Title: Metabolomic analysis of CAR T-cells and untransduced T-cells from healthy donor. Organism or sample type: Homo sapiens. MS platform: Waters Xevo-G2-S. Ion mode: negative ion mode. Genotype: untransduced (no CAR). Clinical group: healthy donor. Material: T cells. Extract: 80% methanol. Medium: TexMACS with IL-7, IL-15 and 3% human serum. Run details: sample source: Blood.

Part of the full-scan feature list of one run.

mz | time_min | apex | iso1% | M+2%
630.897 | 2.46 | 4.1e3 | - | -
206.092 | 2.48 | 2.6e4 | - | -
203.008 | 2.48 | 1.0e4 | - | -
263.017 | 2.48 | 6.1e3 | - | -
327.098 | 2.48 | 5.5e3 | - | -
625.953 | 2.48 | 4.2e3 | - | -
781.277 | 2.53 | 1.6e4 | 34 | -
261.096 | 2.53 | 8.6e3 | - | -
803.259 | 2.53 | 5.7e3 | - | -
905.343 | 2.53 | 5.7e3 | - | -
240.917 | 2.53 | 4.5e3 | - | -
182.962 | 2.53 | 3.9e3 | - | -
624.235 | 2.56 | 1.9e4 | - | -
251.067 | 2.56 | 8.9e3 | - | -
207.094 | 2.58 | 1.2e4 | - | -
481.120 | 2.58 | 7.7e3 | - | -
302.065 | 2.60 | 1.8e4 | - | -
146.087 | 2.60 | 1.5e4 | - | -
276.070 | 2.60 | 1.3e4 | - | -
354.085 | 2.60 | 8.6e3 | - | -
382.111 | 2.61 | 2.9e4 | - | -
450.099 | 2.61 | 5.7e3 | - | -
626.907 | 2.65 | 2.1e4 | 19 | 6
216.931 | 2.65 | 4.6e3 | - | -
173.051 | 2.68 | 3.9e3 | - | -
386.884 | 2.68 | 3.8e3 | - | -
187.067 | 2.70 | 5.0e3 | - | -
245.879 | 2.70 | 3.8e3 | - | -
240.914 | 2.70 | 3.8e3 | - | -
604.923 | 2.72 | 8.0e3 | - | -
294.899 | 2.72 | 5.4e3 | - | -
698.872 | 2.72 | 5.2e3 | - | -
655.909 | 2.73 | 4.9e3 | - | -
228.972 | 2.73 | 4.3e3 | - | -
211.033 | 2.75 | 9.1e3 | - | -
158.089 | 2.75 | 4.8e3 | - | -
233.017 | 2.75 | 4.3e3 | - | -
211.035 | 2.77 | 6.5e3 | - | -
372.911 | 2.79 | 4.5e3 | - | -
245.883 | 2.80 | 4.0e3 | - | -
199.013 | 2.84 | 1.9e4 | 10 | -
316.896 | 2.84 | 4.7e3 | - | -
963.350 | 2.85 | 5.8e3 | - | -
186.942 | 2.87 | 4.9e3 | - | -
251.066 | 2.89 | 5.5e3 | - | -
157.013 | 2.89 | 4.6e3 | - | -
240.916 | 2.91 | 5.7e3 | - | -
227.111 | 2.91 | 4.0e3 | - | -
476.097 | 2.92 | 1.1e4 | - | -
300.917 | 2.92 | 3.7e3 | - | -
180.038 | 2.94 | 4.7e3 | - | -
134.052 | 2.97 | 1.1e4 | - | -
401.040 | 2.99 | 3.2e4 | - | -
323.040 | 2.99 | 3.1e4 | - | -
116.055 | 2.99 | 3.0e4 | - | -
293.061 | 2.99 | 2.2e4 | - | -
159.098 | 2.99 | 1.9e4 | - | -
142.071 | 2.99 | 1.8e4 | - | -
339.067 | 2.99 | 1.7e4 | - | -
469.030 | 2.99 | 1.6e4 | - | -
407.058 | 2.99 | 1.2e4 | - | -
315.105 | 2.99 | 1.2e4 | - | -
349.023 | 2.99 | 1.1e4 | - | -
537.019 | 2.99 | 9.1e3 | - | -
463.013 | 2.99 | 8.5e3 | 32 | -
241.045 | 2.99 | 6.5e3 | - | -
303.017 | 2.99 | 5.1e3 | - | -
440.902 | 3.02 | 2.2e4 | - | -
121.034 | 3.02 | 2.2e4 | - | -
296.891 | 3.02 | 1.8e4 | - | -
508.890 | 3.02 | 1.2e4 | - | -
310.885 | 3.02 | 1.0e4 | - | -
150.955 | 3.02 | 8.4e3 | - | -
378.929 | 3.02 | 7.1e3 | - | -
156.901 | 3.02 | 6.3e3 | - | -
278.920 | 3.02 | 6.0e3 | - | -
172.963 | 3.04 | 3.9e3 | - | -
229.009 | 3.05 | 1.5e4 | - | -
145.056 | 3.05 | 1.1e4 | - | -
167.038 | 3.07 | 2.7e4 | - | -
235.933 | 3.07 | 5.7e3 | - | -
386.885 | 3.09 | 3.8e3 | - | -
1183.617 | 3.11 | 2.8e4 | 131 | -
1194.610 | 3.11 | 1.2e4 | 123 | -
1206.104 | 3.11 | 5.4e3 | - | -
1203.098 | 3.11 | 4.9e3 | - | -
284.133 | 3.11 | 4.5e3 | - | -
324.126 | 3.11 | 4.3e3 | - | -
392.869 | 3.11 | 3.9e3 | - | -
1206.597 | 3.11 | 3.8e3 | - | -
316.897 | 3.11 | 3.8e3 | - | -
136.941 | 3.12 | 5.5e3 | - | -
176.044 | 3.14 | 1.0e4 | - | -
228.974 | 3.14 | 5.3e3 | - | -
788.849 | 3.16 | 6.5e3 | - | -
128.040 | 3.17 | 2.3e4 | - | -
349.110 | 3.17 | 1.7e4 | - | -
343.093 | 3.17 | 1.6e4 | - | -
251.121 | 3.19 | 2.1e4 | - | -
237.023 | 3.21 | 3.6e4 | - | -
377.015 | 3.21 | 2.6e4 | - | -
293.046 | 3.21 | 2.2e4 | - | -
135.036 | 3.21 | 1.9e4 | - | -
324.999 | 3.21 | 1.8e4 | 20 | 18
291.079 | 3.21 | 1.8e4 | - | -
239.021 | 3.21 | 1.3e4 | - | -
264.043 | 3.21 | 1.3e4 | - | -
438.986 | 3.21 | 1.1e4 | - | -
445.004 | 3.21 | 9.2e3 | - | -
281.003 | 3.21 | 6.9e3 | - | -
300.995 | 3.21 | 6.3e3 | - | -
135.012 | 3.21 | 5.6e3 | - | -
491.664 | 3.21 | 4.6e3 | 51 | -
360.994 | 3.21 | 4.4e3 | - | -
318.987 | 3.21 | 4.3e3 | - | -
227.108 | 3.21 | 3.9e3 | - | -
278.961 | 3.23 | 2.4e4 | - | -
306.088 | 3.23 | 3.8e3 | - | -
276.964 | 3.24 | 3.2e4 | - | -
340.876 | 3.26 | 4.0e3 | - | -
254.939 | 3.28 | 6.4e3 | - | -
240.913 | 3.28 | 4.9e3 | - | -
290.894 | 3.28 | 3.8e3 | - | -
181.057 | 3.29 | 2.7e4 | - | -
163.046 | 3.29 | 4.3e3 | - | -
166.925 | 3.31 | 7.5e3 | - | -
993.049 | 3.31 | 7.4e3 | 107 | -
259.021 | 3.33 | 9.2e3 | - | -
197.047 | 3.33 | 5.2e3 | - | -
360.982 | 3.33 | 4.7e3 | - | -
129.061 | 3.33 | 4.4e3 | - | -
234.939 | 3.35 | 1.1e4 | - | -
157.014 | 3.35 | 4.5e3 | - | -
128.040 | 3.38 | 3.2e4 | - | -
241.127 | 3.38 | 3.2e4 | 12 | -
349.109 | 3.38 | 2.5e4 | - | -
343.092 | 3.38 | 2.3e4 | - | -
411.082 | 3.38 | 1.1e4 | - | -
130.092 | 3.38 | 1.0e4 | - | -
479.072 | 3.38 | 6.5e3 | - | -
181.997 | 3.38 | 6.3e3 | - | -
223.115 | 3.38 | 5.2e3 | - | -
237.052 | 3.38 | 4.2e3 | - | -
152.984 | 3.38 | 4.1e3 | - | -
356.931 | 3.38 | 3.7e3 | - | -
186.945 | 3.40 | 4.9e3 | - | -
590.940 | 3.40 | 3.9e3 | - | -
333.103 | 3.43 | 1.1e4 | - | -
245.119 | 3.43 | 8.1e3 | - | -
401.089 | 3.43 | 7.7e3 | - | -
316.893 | 3.45 | 4.5e3 | - | -
151.928 | 3.45 | 4.2e3 | - | -
768.288 | 3.47 | 1.3e4 | - | -
226.973 | 3.47 | 4.3e3 | - | -
411.139 | 3.48 | 2.5e4 | - | -
361.128 | 3.50 | 2.7e4 | - | -
142.056 | 3.50 | 1.2e4 | - | -
479.129 | 3.50 | 1.0e4 | - | -
258.049 | 3.52 | 2.3e4 | - | -
320.022 | 3.52 | 1.3e4 | - | -
148.049 | 3.52 | 1.2e4 | - | -
388.012 | 3.52 | 5.7e3 | - | -
158.087 | 3.52 | 3.7e3 | - | -
274.016 | 3.52 | 3.7e3 | - | -
719.789 | 3.53 | 2.2e4 | 29 | -
730.777 | 3.53 | 7.0e3 | - | -
440.146 | 3.55 | 3.1e4 | 24 | -
289.894 | 3.55 | 2.1e4 | - | -
154.955 | 3.55 | 1.1e4 | - | -
1175.606 | 3.55 | 4.7e3 | - | -
680.747 | 3.59 | 1.2e4 | - | -
166.928 | 3.62 | 6.1e3 | - | -
243.887 | 3.65 | 2.0e4 | - | -
324.908 | 3.67 | 3.7e3 | - | -
183.919 | 3.69 | 9.2e3 | - | -
238.083 | 3.69 | 8.9e3 | - | -
178.984 | 3.69 | 4.8e3 | - | -
186.945 | 3.69 | 4.4e3 | - | -
165.908 | 3.72 | 6.7e3 | - | -
439.834 | 3.72 | 4.3e3 | - | -
295.149 | 3.74 | 3.0e4 | - | -
330.930 | 3.74 | 9.1e3 | - | -
254.938 | 3.74 | 7.0e3 | - | -
363.139 | 3.74 | 6.2e3 | - | -
675.898 | 3.76 | 1.0e4 | - | -
215.092 | 3.76 | 9.0e3 | - | -
676.890 | 3.76 | 7.0e3 | 20 | -
166.923 | 3.76 | 6.7e3 | - | -
356.932 | 3.76 | 4.2e3 | - | -
248.967 | 3.76 | 3.7e3 | - | -
406.915 | 3.77 | 6.5e3 | - | -
172.964 | 3.77 | 4.1e3 | - | -
157.013 | 3.79 | 5.4e3 | - | -
260.939 | 3.81 | 4.9e3 | - | -
252.095 | 3.83 | 2.6e4 | - | -
339.877 | 3.83 | 1.7e4 | - | -
309.128 | 3.83 | 4.4e3 | - | -
214.930 | 3.83 | 3.9e3 | - | -
172.103 | 3.86 | 3.0e4 | - | -
220.071 | 3.86 | 1.5e4 | - | -
